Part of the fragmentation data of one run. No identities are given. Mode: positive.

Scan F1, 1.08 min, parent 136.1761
{"mzs": [106.021, 115.989, 116.990],
 "intensities": [30, 29, 100]}

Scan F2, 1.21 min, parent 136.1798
{"mzs": [115.928, 116.985, 117.923, 133.645],
 "intensities": [100, 27, 28, 43]}

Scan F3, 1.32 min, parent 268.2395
{"mzs": [136.011, 209.048, 219.966, 220.999, 224.805, 243.840, 247.890, 249.020, 250.028, 250.948],
 "intensities": [100, 50, 18, 19, 17, 19, 36, 69, 75, 37]}

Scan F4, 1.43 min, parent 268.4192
{"mzs": [135.992, 243.874, 244.936, 245.091, 245.854, 246.233, 247.939, 249.051, 250.035, 251.079],
 "intensities": [79, 100, 72, 17, 40, 22, 23, 36, 57, 23]}

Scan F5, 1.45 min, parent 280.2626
{"mzs": [180.000, 182.024, 207.898, 225.872, 237.872, 255.807, 260.012, 260.957, 261.975, 278.025],
 "intensities": [100, 16, 29, 13, 32, 31, 61, 37, 42, 27]}

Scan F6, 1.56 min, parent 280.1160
{"mzs": [135.061, 153.017, 179.986, 207.959, 234.899, 255.844, 260.001, 261.038, 261.947, 277.998],
 "intensities": [10, 12, 75, 11, 11, 19, 100, 47, 24, 57]}

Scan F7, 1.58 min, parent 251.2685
{"mzs": [178.938, 188.990, 205.018, 206.999, 221.000, 222.990, 231.001, 232.029, 232.998, 234.032],
 "intensities": [6, 6, 16, 13, 8, 9, 33, 44, 100, 9]}

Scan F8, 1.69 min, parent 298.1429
{"mzs": [136.018, 136.997, 152.945, 162.977, 180.038, 278.011, 279.100, 280.000, 281.003, 296.269],
 "intensities": [100, 8, 5, 8, 25, 9, 18, 78, 7, 4]}

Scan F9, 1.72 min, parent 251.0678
{"mzs": [176.992, 188.947, 204.977, 205.987, 207.071, 222.045, 222.983, 230.996, 231.978, 232.987],
 "intensities": [6, 6, 19, 8, 17, 6, 7, 13, 36, 100]}

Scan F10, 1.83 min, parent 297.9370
{"mzs": [123.003, 136.039, 137.065, 144.933, 163.033, 179.989, 277.982, 278.968, 280.018, 281.170],
 "intensities": [9, 88, 8, 7, 11, 62, 13, 22, 100, 10]}

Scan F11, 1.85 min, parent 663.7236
{"mzs": [495.207, 496.220, 551.233, 552.221, 553.233, 607.262, 608.218, 609.292, 625.869, 644.837],
 "intensities": [21, 10, 63, 40, 5, 100, 26, 4, 4, 5]}

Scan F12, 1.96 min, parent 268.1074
{"mzs": [104.043, 136.013, 162.960, 220.941, 224.942, 233.982, 247.914, 249.061, 249.978, 266.030],
 "intensities": [77, 45, 100, 32, 33, 16, 52, 70, 51, 16]}

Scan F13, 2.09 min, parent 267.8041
{"mzs": [104.044, 136.018, 162.962, 163.954, 203.892, 248.032, 248.951, 249.144, 249.970, 265.809],
 "intensities": [72, 34, 100, 16, 15, 45, 35, 12, 27, 13]}

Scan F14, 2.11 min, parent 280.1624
{"mzs": [152.985, 179.972, 180.976, 182.073, 218.946, 256.860, 260.012, 260.976, 262.023, 263.002],
 "intensities": [13, 100, 16, 18, 13, 45, 47, 38, 31, 24]}

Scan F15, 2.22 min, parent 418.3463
{"mzs": [339.907, 340.974, 381.010, 381.929, 382.930, 383.902, 398.957, 399.957, 400.948, 401.956],
 "intensities": [55, 16, 10, 71, 100, 18, 10, 64, 38, 10]}

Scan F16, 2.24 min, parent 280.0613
{"mzs": [137.017, 153.008, 179.960, 232.071, 234.010, 252.012, 256.937, 259.956, 261.996, 278.228],
 "intensities": [19, 19, 100, 24, 17, 16, 32, 53, 60, 20]}

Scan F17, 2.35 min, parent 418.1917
{"mzs": [135.981, 339.878, 343.820, 356.915, 381.969, 382.950, 386.028, 399.012, 399.973, 400.997],
 "intensities": [17, 30, 13, 14, 45, 40, 13, 35, 100, 27]}

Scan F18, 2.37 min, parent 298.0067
{"mzs": [135.986, 179.998, 276.928, 277.978, 279.002, 280.013, 281.050],
 "intensities": [11, 16, 5, 5, 8, 100, 4]}

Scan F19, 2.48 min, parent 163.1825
{"mzs": [116.928, 135.021, 136.955, 143.085, 144.963, 145.964],
 "intensities": [9, 11, 3, 5, 97, 100]}

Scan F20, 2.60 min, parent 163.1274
{"mzs": [116.984, 118.053, 121.900, 134.928, 135.835, 142.894, 143.834, 144.883, 145.033, 145.931],
 "intensities": [45, 32, 8, 19, 18, 33, 11, 100, 23, 52]}

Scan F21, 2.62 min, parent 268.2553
{"mzs": [135.995, 189.005, 207.023, 221.040, 231.064, 239.964, 241.036, 247.960, 249.049, 249.981],
 "intensities": [49, 19, 24, 17, 21, 15, 17, 100, 72, 35]}

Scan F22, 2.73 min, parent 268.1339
{"mzs": [135.990, 206.999, 219.998, 230.978, 233.931, 247.984, 248.979, 249.741, 250.088, 250.979],
 "intensities": [31, 21, 11, 17, 13, 100, 44, 12, 22, 12]}

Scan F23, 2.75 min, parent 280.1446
{"mzs": [152.947, 179.986, 218.919, 232.036, 260.004, 260.989, 261.980, 262.918, 263.201, 278.234],
 "intensities": [23, 100, 17, 16, 29, 40, 26, 13, 22, 13]}

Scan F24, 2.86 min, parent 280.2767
{"mzs": [137.022, 180.044, 182.110, 219.037, 230.017, 248.129, 260.021, 261.065, 261.968, 263.033],
 "intensities": [45, 100, 25, 36, 24, 22, 41, 95, 57, 44]}

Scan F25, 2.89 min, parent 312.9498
{"mzs": [109.040, 137.026, 149.975, 176.905, 237.131, 279.013, 293.008, 293.998, 294.193, 295.035],
 "intensities": [54, 42, 43, 100, 72, 46, 95, 51, 51, 60]}

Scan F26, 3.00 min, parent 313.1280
{"mzs": [109.051, 135.063, 137.023, 177.001, 187.959, 236.994, 279.005, 292.985, 293.977, 294.994],
 "intensities": [33, 32, 56, 93, 28, 31, 45, 73, 65, 100]}

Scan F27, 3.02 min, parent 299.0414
{"mzs": [136.019, 180.017, 180.987, 263.095, 278.967, 279.157, 280.034, 281.013, 281.291, 281.889],
 "intensities": [16, 53, 8, 5, 14, 10, 100, 25, 6, 8]}

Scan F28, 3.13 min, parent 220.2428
{"mzs": [149.959, 161.023, 161.975, 175.021, 189.905, 190.969, 200.026, 200.930, 202.037, 202.987],
 "intensities": [6, 53, 15, 9, 6, 11, 25, 20, 100, 16]}

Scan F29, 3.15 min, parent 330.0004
{"mzs": [134.053, 142.957, 152.040, 177.030, 201.978, 203.961, 237.141, 311.105, 312.029, 313.030],
 "intensities": [41, 16, 100, 32, 99, 93, 15, 40, 94, 38]}

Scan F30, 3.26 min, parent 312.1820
{"mzs": [117.030, 145.018, 146.061, 175.044, 177.010, 177.992, 187.967, 188.964, 282.884, 295.011],
 "intensities": [6, 56, 7, 6, 100, 9, 56, 5, 7, 5]}

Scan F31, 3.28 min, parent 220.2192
{"mzs": [127.985, 163.025, 171.987, 174.019, 175.019, 190.943, 199.995, 201.049, 201.996, 203.090],
 "intensities": [11, 6, 8, 52, 42, 11, 33, 10, 100, 7]}

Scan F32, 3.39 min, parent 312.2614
{"mzs": [144.989, 177.005, 187.994, 219.132, 266.059, 292.124, 292.986, 293.170, 294.032, 295.045],
 "intensities": [47, 100, 36, 11, 13, 18, 20, 11, 32, 14]}

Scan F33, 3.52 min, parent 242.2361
{"mzs": [102.015, 149.966, 177.044, 177.878, 179.010, 193.995, 208.929, 222.040, 223.007, 223.988],
 "intensities": [7, 6, 11, 6, 13, 9, 9, 100, 91, 20]}

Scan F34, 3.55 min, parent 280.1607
{"mzs": [136.976, 170.965, 180.005, 218.934, 232.022, 236.940, 260.047, 260.980, 261.997, 263.033],
 "intensities": [49, 34, 75, 25, 33, 26, 86, 100, 89, 30]}

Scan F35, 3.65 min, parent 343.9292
{"mzs": [160.973, 177.004, 192.990, 218.029, 311.092, 314.034, 324.003, 325.058, 326.034, 327.100],
 "intensities": [15, 48, 36, 56, 24, 19, 65, 58, 55, 100]}

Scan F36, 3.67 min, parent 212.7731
{"mzs": [152.004, 152.995, 169.999, 192.961, 194.041],
 "intensities": [100, 8, 6, 20, 27]}

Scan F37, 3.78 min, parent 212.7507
{"mzs": [114.005, 152.038, 152.976, 155.103, 165.053, 170.084, 175.085, 183.043, 193.027, 193.975],
 "intensities": [11, 75, 12, 8, 7, 100, 12, 23, 42, 36]}

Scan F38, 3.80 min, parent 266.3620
{"mzs": [104.072, 135.038, 157.093, 162.968, 174.998, 203.002, 217.026, 229.032, 246.995, 248.057],
 "intensities": [20, 13, 11, 37, 17, 15, 18, 20, 100, 24]}

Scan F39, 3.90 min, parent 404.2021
{"mzs": [136.012, 137.012, 268.020, 269.008, 272.008, 334.240, 385.089, 386.055],
 "intensities": [100, 14, 98, 10, 10, 3, 5, 3]}

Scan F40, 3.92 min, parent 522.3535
{"mzs": [239.980, 254.059, 254.993, 390.051, 391.057, 478.182, 503.096, 504.067, 505.058, 505.912],
 "intensities": [7, 41, 8, 100, 31, 6, 8, 13, 11, 8]}

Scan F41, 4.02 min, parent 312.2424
{"mzs": [117.078, 145.014, 146.056, 174.977, 177.005, 177.980, 187.990, 188.951],
 "intensities": [6, 61, 7, 4, 100, 13, 58, 8]}

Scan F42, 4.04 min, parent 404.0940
{"mzs": [136.007, 264.012, 268.035, 269.064, 370.134, 371.034, 384.072, 385.066, 386.026, 386.986],
 "intensities": [50, 12, 100, 12, 15, 13, 27, 29, 33, 13]}

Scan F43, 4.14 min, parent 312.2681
{"mzs": [144.978, 175.023, 176.975, 187.980, 266.095, 279.091, 291.996, 293.020, 293.960, 295.032],
 "intensities": [43, 7, 100, 57, 8, 7, 14, 22, 13, 13]}

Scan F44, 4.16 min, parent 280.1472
{"mzs": [136.996, 177.002, 180.009, 218.972, 232.018, 234.020, 259.975, 260.989, 262.028, 263.030],
 "intensities": [25, 100, 47, 25, 25, 39, 86, 84, 50, 31]}

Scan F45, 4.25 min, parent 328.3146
{"mzs": [144.998, 161.038, 176.978, 178.003, 203.981, 309.010, 310.052, 311.004],
 "intensities": [17, 4, 100, 11, 11, 3, 18, 10]}

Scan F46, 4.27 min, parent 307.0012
{"mzs": [163.037, 244.963, 246.025, 261.012, 262.103, 263.058, 274.062, 286.993, 288.023, 289.038],
 "intensities": [41, 60, 32, 26, 30, 24, 27, 93, 88, 100]}

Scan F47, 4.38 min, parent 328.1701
{"mzs": [144.982, 176.987, 192.961, 204.018, 268.041, 295.021, 308.060, 309.014, 310.004, 311.017],
 "intensities": [27, 100, 41, 13, 13, 15, 25, 44, 49, 31]}

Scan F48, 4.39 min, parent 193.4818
{"mzs": [121.053, 122.022, 133.010, 135.116, 146.991, 161.084, 163.116, 165.052, 173.972, 175.141],
 "intensities": [34, 27, 100, 27, 22, 76, 73, 35, 16, 59]}

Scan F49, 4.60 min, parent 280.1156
{"mzs": [120.060, 176.987, 179.981, 191.955, 217.920, 229.975, 260.020, 260.961, 262.020, 263.015],
 "intensities": [7, 100, 9, 7, 6, 14, 28, 11, 17, 19]}

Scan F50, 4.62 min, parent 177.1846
{"mzs": [131.048, 140.047, 144.833, 146.895, 157.084, 157.990, 158.876, 159.096],
 "intensities": [5, 67, 95, 17, 74, 100, 32, 14]}

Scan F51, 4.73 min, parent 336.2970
{"mzs": [136.047, 147.981, 157.057, 204.047, 205.040, 316.935, 319.022],
 "intensities": [11, 21, 9, 100, 7, 3, 3]}

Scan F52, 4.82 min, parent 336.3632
{"mzs": [135.978, 147.992, 157.007, 204.022, 205.115, 289.957, 303.073, 317.043, 318.017, 318.997],
 "intensities": [17, 23, 12, 100, 12, 7, 7, 30, 21, 13]}

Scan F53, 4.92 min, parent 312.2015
{"mzs": [145.008, 176.998, 177.992],
 "intensities": [12, 100, 11]}

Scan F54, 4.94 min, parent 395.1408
{"mzs": [111.004, 154.980, 156.998, 158.022, 260.046, 362.044, 375.071, 376.086, 377.175, 378.040],
 "intensities": [9, 8, 100, 8, 18, 7, 22, 17, 17, 20]}

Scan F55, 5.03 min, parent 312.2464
{"mzs": [117.083, 143.003, 145.038, 162.024, 176.971, 177.991, 187.991, 218.003, 280.974, 295.054],
 "intensities": [9, 13, 82, 10, 100, 11, 25, 19, 10, 8]}

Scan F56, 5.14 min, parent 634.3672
{"mzs": [357.059, 453.193, 481.138, 482.089, 497.082, 498.097, 504.051, 505.030, 616.171, 617.149],
 "intensities": [9, 8, 43, 10, 82, 18, 100, 25, 17, 6]}

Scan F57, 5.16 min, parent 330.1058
{"mzs": [144.910, 176.984, 178.040, 192.972, 283.017, 292.987, 300.062, 310.018, 311.017, 312.035],
 "intensities": [11, 100, 9, 18, 10, 12, 16, 44, 60, 29]}

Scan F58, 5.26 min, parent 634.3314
{"mzs": [357.085, 481.122, 482.067, 497.089, 504.043, 505.025, 591.209, 615.077, 616.078, 617.095],
 "intensities": [40, 100, 17, 27, 84, 16, 15, 15, 73, 23]}

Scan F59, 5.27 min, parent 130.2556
{"mzs": [101.144, 111.104],
 "intensities": [11, 100]}

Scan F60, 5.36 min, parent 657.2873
{"mzs": [486.086, 502.040, 503.039, 504.123, 505.115, 621.089, 638.129, 639.115, 640.079],
 "intensities": [7, 5, 4, 14, 6, 7, 8, 100, 40]}

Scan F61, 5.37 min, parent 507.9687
{"mzs": [201.042, 353.034, 354.042, 355.025, 372.079, 476.041, 488.064, 489.109, 490.119, 491.087],
 "intensities": [27, 21, 32, 33, 17, 19, 33, 33, 100, 28]}

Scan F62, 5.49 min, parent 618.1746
{"mzs": [298.062, 357.102, 358.066, 364.079, 460.131, 481.111, 482.097, 488.056, 489.096],
 "intensities": [6, 22, 4, 4, 5, 100, 24, 23, 7]}

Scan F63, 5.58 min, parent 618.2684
{"mzs": [297.019, 298.042, 357.069, 358.062, 364.047, 481.096, 482.125, 488.079, 489.072, 600.047],
 "intensities": [7, 7, 32, 5, 6, 100, 21, 58, 24, 6]}

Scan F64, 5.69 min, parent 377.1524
{"mzs": [111.026, 155.020, 156.976, 158.025, 359.133, 360.120],
 "intensities": [8, 9, 73, 6, 100, 19]}

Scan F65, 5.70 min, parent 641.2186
{"mzs": [486.102, 487.057, 488.107, 489.113, 504.025, 623.127, 624.071],
 "intensities": [5, 4, 19, 9, 3, 100, 35]}

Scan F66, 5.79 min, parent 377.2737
{"mzs": [111.049, 154.988, 157.002, 157.994, 357.124, 359.093, 360.123],
 "intensities": [16, 12, 100, 6, 4, 14, 4]}

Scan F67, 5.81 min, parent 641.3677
{"mzs": [462.135, 488.063, 489.102, 503.099, 504.091, 538.110, 622.106, 623.098, 624.063, 625.078],
 "intensities": [5, 21, 4, 5, 10, 4, 23, 100, 35, 11]}

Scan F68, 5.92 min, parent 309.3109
{"mzs": [159.076, 262.999, 264.006, 273.126, 281.016, 282.024, 289.051, 290.044, 291.076],
 "intensities": [4, 15, 4, 7, 100, 28, 6, 3, 14]}

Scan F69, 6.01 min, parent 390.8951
{"mzs": [109.035, 154.990, 155.974, 157.019, 343.110, 344.135, 353.077, 371.063, 373.086],
 "intensities": [10, 100, 11, 26, 9, 5, 4, 7, 3]}

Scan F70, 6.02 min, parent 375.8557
{"mzs": [111.036, 154.975, 156.996, 158.026, 359.142],
 "intensities": [12, 8, 100, 4, 15]}

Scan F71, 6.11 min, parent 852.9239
{"mzs": [398.290, 399.300, 560.272, 706.390, 707.346, 708.356],
 "intensities": [24, 6, 4, 100, 45, 8]}

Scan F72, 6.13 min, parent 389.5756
{"mzs": [108.998, 154.987, 325.077, 327.986, 343.114, 353.150, 370.067, 371.080, 372.017, 373.069],
 "intensities": [14, 100, 3, 4, 9, 4, 5, 11, 5, 5]}

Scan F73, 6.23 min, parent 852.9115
{"mzs": [380.368, 398.297, 399.328, 706.375, 707.351, 708.388, 832.162, 833.169],
 "intensities": [4, 23, 8, 100, 54, 13, 4, 3]}

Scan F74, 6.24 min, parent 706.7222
{"mzs": [366.331, 379.029, 380.256, 397.056, 398.242, 399.312, 560.329, 561.316, 562.333, 687.039],
 "intensities": [3, 3, 17, 3, 59, 11, 100, 47, 9, 7]}

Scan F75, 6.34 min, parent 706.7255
{"mzs": [398.323, 560.294, 561.246, 561.405, 562.303, 673.157, 687.118, 687.989, 688.346, 689.204],
 "intensities": [53, 100, 27, 15, 14, 16, 46, 15, 46, 30]}

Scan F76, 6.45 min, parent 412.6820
{"mzs": [285.061, 365.022, 367.062, 368.078, 377.152, 378.149, 393.064, 394.046, 395.126, 396.260],
 "intensities": [16, 18, 29, 14, 22, 14, 90, 58, 100, 56]}

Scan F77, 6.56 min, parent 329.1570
{"mzs": [159.116, 177.105, 215.119, 229.143, 239.105, 251.116, 257.122, 275.115, 293.145, 311.128],
 "intensities": [8, 7, 8, 10, 8, 8, 42, 68, 100, 24]}

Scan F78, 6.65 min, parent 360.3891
{"mzs": [110.087, 126.993, 155.996, 156.898, 314.182, 315.058, 315.968, 317.064, 341.072, 343.028],
 "intensities": [17, 8, 100, 7, 8, 6, 7, 6, 20, 8]}

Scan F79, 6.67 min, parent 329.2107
{"mzs": [177.065, 215.122, 251.161, 257.154, 275.141, 283.974, 293.163, 294.192, 309.117, 311.091],
 "intensities": [11, 13, 10, 31, 53, 23, 100, 9, 16, 31]}

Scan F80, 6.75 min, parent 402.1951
{"mzs": [126.012, 168.020, 169.016, 346.127, 364.115, 365.254, 382.162, 383.102, 384.067, 385.173],
 "intensities": [12, 100, 10, 9, 12, 9, 13, 24, 13, 63]}

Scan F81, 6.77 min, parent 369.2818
{"mzs": [225.061, 307.120, 321.919, 322.097, 324.136, 336.082, 349.175, 350.163, 351.078, 351.964],
 "intensities": [10, 17, 11, 11, 11, 14, 41, 29, 100, 15]}

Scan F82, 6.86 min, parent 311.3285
{"mzs": [121.107, 135.077, 147.073, 173.060, 179.073, 215.102, 239.114, 257.087, 275.129, 293.102],
 "intensities": [21, 50, 12, 19, 11, 15, 22, 21, 74, 100]}

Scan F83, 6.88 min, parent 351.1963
{"mzs": [289.124, 290.141, 291.130, 292.059, 305.059, 313.113, 331.148, 332.185, 333.129, 334.082],
 "intensities": [100, 28, 35, 9, 10, 9, 25, 17, 41, 14]}

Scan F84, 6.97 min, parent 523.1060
{"mzs": [157.041, 301.058, 302.042, 317.036, 319.022, 320.002],
 "intensities": [5, 16, 3, 9, 100, 14]}

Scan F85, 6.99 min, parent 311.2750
{"mzs": [135.108, 137.132, 226.100, 268.117, 275.135, 280.044, 291.174, 292.073, 293.149, 294.120],
 "intensities": [13, 13, 12, 12, 52, 38, 67, 40, 100, 14]}

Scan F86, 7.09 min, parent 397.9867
{"mzs": [147.023, 157.041, 159.050, 197.056, 253.134, 327.237, 380.280, 382.233, 383.188, 396.230],
 "intensities": [32, 63, 48, 29, 91, 100, 35, 41, 62, 63]}

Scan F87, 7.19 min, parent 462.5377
{"mzs": [238.085, 256.986, 334.198, 380.218, 381.245, 416.246, 417.254, 418.262, 419.294, 445.150],
 "intensities": [6, 5, 5, 17, 5, 100, 41, 41, 14, 6]}

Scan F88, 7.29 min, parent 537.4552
{"mzs": [301.063, 333.042, 334.077, 335.024],
 "intensities": [17, 100, 16, 3]}

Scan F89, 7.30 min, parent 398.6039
{"mzs": [249.048, 310.050, 327.170, 351.982, 361.216, 379.176, 380.090, 381.096, 382.029, 383.170],
 "intensities": [28, 21, 20, 19, 24, 100, 41, 78, 19, 21]}

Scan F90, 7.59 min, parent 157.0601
{"mzs": [110.017, 111.025, 136.710],
 "intensities": [4, 100, 14]}

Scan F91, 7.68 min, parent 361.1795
{"mzs": [109.054, 111.051, 155.028, 156.969, 158.003],
 "intensities": [5, 12, 16, 100, 5]}

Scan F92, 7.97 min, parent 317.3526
{"mzs": [107.115, 111.025, 112.085, 113.054, 263.108, 271.058, 271.996, 297.120, 298.180, 299.129],
 "intensities": [3, 63, 9, 100, 3, 3, 5, 10, 4, 10]}

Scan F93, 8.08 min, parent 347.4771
{"mzs": [110.062, 111.045, 125.040, 143.010, 187.236, 313.242, 314.746, 315.208, 329.118, 330.118],
 "intensities": [7, 100, 31, 43, 4, 4, 5, 15, 6, 4]}

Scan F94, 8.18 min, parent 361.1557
{"mzs": [111.020, 155.019, 156.972, 157.966],
 "intensities": [10, 11, 100, 4]}

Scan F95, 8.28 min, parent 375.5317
{"mzs": [111.028, 171.015, 248.011, 266.048, 333.116, 338.041, 356.148, 357.070, 358.059, 358.924],
 "intensities": [3, 100, 15, 7, 3, 4, 9, 6, 41, 3]}

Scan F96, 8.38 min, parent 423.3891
{"mzs": [216.956, 295.102, 351.011, 361.140, 362.206, 369.038, 387.138, 404.117, 405.114, 406.253],
 "intensities": [20, 81, 26, 46, 35, 56, 33, 33, 100, 22]}

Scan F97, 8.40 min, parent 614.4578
{"mzs": [268.045, 320.027, 348.060, 349.048, 392.023, 393.045, 410.056, 411.039, 412.104, 596.125],
 "intensities": [6, 4, 10, 7, 61, 17, 100, 20, 5, 7]}

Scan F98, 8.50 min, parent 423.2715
{"mzs": [184.963, 216.989, 218.010, 295.075, 369.093, 377.112, 403.059, 403.278, 404.044, 405.230],
 "intensities": [16, 34, 27, 27, 17, 16, 20, 19, 24, 100]}

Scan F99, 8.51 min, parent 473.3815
{"mzs": [156.983, 158.017, 251.005, 251.991, 269.032, 270.026, 361.217, 362.113, 455.239, 456.209],
 "intensities": [100, 5, 25, 4, 58, 5, 9, 7, 25, 5]}

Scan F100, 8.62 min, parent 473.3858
{"mzs": [157.014, 157.992, 267.058, 269.033, 361.150, 362.142, 454.252, 455.184],
 "intensities": [100, 5, 9, 24, 48, 9, 3, 5]}

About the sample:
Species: Fungi
Mass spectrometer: amaZon X
Preparation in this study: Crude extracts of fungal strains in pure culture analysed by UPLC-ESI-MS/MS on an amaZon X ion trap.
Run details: setting: root endosphere isolate; method: UPLC-ESI-MS/MS, amaZon X; material: crude extract of pure fungal culture
Title: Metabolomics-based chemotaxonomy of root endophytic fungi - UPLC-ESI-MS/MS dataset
